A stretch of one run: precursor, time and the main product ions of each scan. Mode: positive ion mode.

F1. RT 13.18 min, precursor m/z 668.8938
* 158.9618 -> 23.41
* 226.9475 -> 100.00
* 294.9392 -> 12.77
* 362.9207 -> 57.13
* 363.9295 -> 6.55
* 430.9100 -> 69.82
* 498.8959 -> 29.83
* 499.8858 -> 7.67
* 566.8841 -> 18.25
* 634.8720 -> 19.64

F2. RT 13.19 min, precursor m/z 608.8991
* 158.9616 -> 15.76
* 174.9376 -> 9.53
* 200.9483 -> 100.00
* 201.9497 -> 5.80
* 226.9478 -> 18.91
* 242.9199 -> 11.28
* 268.9393 -> 4.81
* 270.9667 -> 6.47
* 336.9225 -> 11.19
* 422.1319 -> 5.14

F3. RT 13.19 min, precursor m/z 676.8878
* 158.9601 -> 28.64
* 200.9463 -> 24.54
* 226.9482 -> 100.00
* 268.9394 -> 21.07
* 336.9211 -> 86.72
* 362.9232 -> 46.41
* 404.9094 -> 56.05
* 472.8963 -> 90.19
* 498.8975 -> 24.54
* 673.6267 -> 19.23

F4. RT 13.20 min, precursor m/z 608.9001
* 158.9678 -> 17.77
* 174.9421 -> 12.27
* 200.9601 -> 100.00
* 226.9602 -> 50.39
* 242.9343 -> 37.21
* 294.9502 -> 10.23
* 310.9374 -> 11.25
* 336.9393 -> 38.50
* 362.9393 -> 13.29
* 607.3179 -> 9.97

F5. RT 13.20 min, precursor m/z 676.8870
* 158.9725 -> 19.73
* 200.9603 -> 100.00
* 226.9588 -> 63.04
* 242.9357 -> 18.02
* 336.9399 -> 72.51
* 362.9376 -> 18.16
* 378.9162 -> 15.22
* 404.9330 -> 19.57
* 430.9312 -> 27.32
* 514.9245 -> 13.05

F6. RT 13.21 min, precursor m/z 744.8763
* 158.9693 -> 31.57
* 200.9558 -> 30.49
* 226.9615 -> 59.23
* 336.9420 -> 22.14
* 362.9441 -> 31.15
* 404.9347 -> 58.79
* 430.9298 -> 21.06
* 472.9194 -> 100.00
* 540.9084 -> 49.78
* 608.9063 -> 31.35

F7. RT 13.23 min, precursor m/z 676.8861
* 158.9860 -> 31.71
* 200.9821 -> 100.00
* 226.9852 -> 85.79
* 242.9659 -> 26.59
* 288.9676 -> 33.54
* 336.9789 -> 90.62
* 362.9872 -> 26.88
* 363.9955 -> 30.81
* 404.9742 -> 29.30
* 430.9785 -> 34.74

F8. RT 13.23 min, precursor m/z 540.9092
* 158.9867 -> 66.60
* 200.9834 -> 100.00
* 210.9762 -> 17.75
* 226.9877 -> 32.91
* 242.9646 -> 24.80
* 243.9848 -> 14.62
* 246.9778 -> 15.66
* 247.1663 -> 14.88
* 324.9390 -> 14.88
* 398.9405 -> 17.75

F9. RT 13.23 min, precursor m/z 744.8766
* 226.9865 -> 100.00
* 288.9639 -> 28.17
* 336.9789 -> 48.49
* 362.9772 -> 33.94
* 404.9772 -> 60.30
* 430.9825 -> 35.77
* 446.9639 -> 29.10
* 472.9789 -> 57.28
* 498.9769 -> 27.88
* 540.9672 -> 33.94

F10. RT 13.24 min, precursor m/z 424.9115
* 125.0003 -> 13.01
* 152.9719 -> 23.97
* 158.9897 -> 14.28
* 188.9524 -> 14.28
* 217.1613 -> 19.90
* 220.9675 -> 100.00
* 222.9541 -> 13.77
* 232.9698 -> 13.01
* 238.9928 -> 16.83
* 288.9641 -> 31.13

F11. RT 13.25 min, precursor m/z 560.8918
* 92.0047 -> 5.68
* 158.9983 -> 9.65
* 175.9985 -> 6.67
* 220.9808 -> 42.75
* 227.0015 -> 18.85
* 243.0032 -> 5.50
* 288.9847 -> 100.00
* 289.9881 -> 8.12
* 290.9984 -> 7.03
* 326.9647 -> 6.04

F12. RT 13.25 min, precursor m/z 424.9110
* 90.9993 -> 16.35
* 106.9769 -> 12.26
* 152.9939 -> 13.77
* 158.9997 -> 26.25
* 214.9588 -> 19.36
* 220.9823 -> 100.00
* 221.9828 -> 11.83
* 232.9689 -> 11.61
* 238.9931 -> 12.68
* 300.9737 -> 11.83

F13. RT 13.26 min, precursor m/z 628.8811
* 158.9965 -> 12.30
* 174.9701 -> 7.95
* 220.9839 -> 19.30
* 226.9997 -> 23.18
* 262.9793 -> 6.53
* 288.9845 -> 100.00
* 300.9909 -> 6.15
* 354.9487 -> 8.23
* 356.9882 -> 12.77
* 607.5861 -> 6.62

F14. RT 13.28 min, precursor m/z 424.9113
* 106.9609 -> 17.09
* 158.9771 -> 15.12
* 172.9793 -> 22.13
* 214.9345 -> 23.54
* 214.9598 -> 18.21
* 220.9563 -> 100.00
* 232.9510 -> 17.93
* 249.0889 -> 16.25
* 288.9449 -> 42.85
* 288.9704 -> 18.48

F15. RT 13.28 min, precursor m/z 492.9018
* 158.9796 -> 24.17
* 162.9414 -> 12.73
* 214.9392 -> 22.33
* 220.9559 -> 100.00
* 288.9538 -> 55.18
* 313.9674 -> 11.62
* 318.9247 -> 10.88
* 325.9001 -> 11.25
* 360.9298 -> 12.92
* 440.8856 -> 11.62

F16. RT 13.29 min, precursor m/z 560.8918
* 204.9789 -> 13.82
* 214.9423 -> 13.82
* 220.9567 -> 55.52
* 226.9754 -> 32.54
* 278.9460 -> 12.65
* 288.9513 -> 100.00
* 334.9337 -> 12.88
* 440.8898 -> 36.06
* 498.9262 -> 15.45
* 558.8547 -> 13.59

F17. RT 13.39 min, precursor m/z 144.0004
* 101.9511 -> 13.33
* 103.9544 -> 28.74
* 104.0071 -> 11.96
* 121.9644 -> 60.25
* 122.0169 -> 11.72
* 124.0183 -> 13.56
* 128.9630 -> 12.88
* 131.8789 -> 15.64
* 131.9598 -> 100.00
* 132.9630 -> 11.72

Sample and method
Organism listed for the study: Scleractinia
MS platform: maXis
Preparation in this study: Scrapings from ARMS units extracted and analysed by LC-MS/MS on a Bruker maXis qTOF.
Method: maXis qTOF LC-MS
Setting: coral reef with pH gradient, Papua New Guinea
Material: ARMS unit scrapings
Study: Papua New Guinea pH gradient ARMS
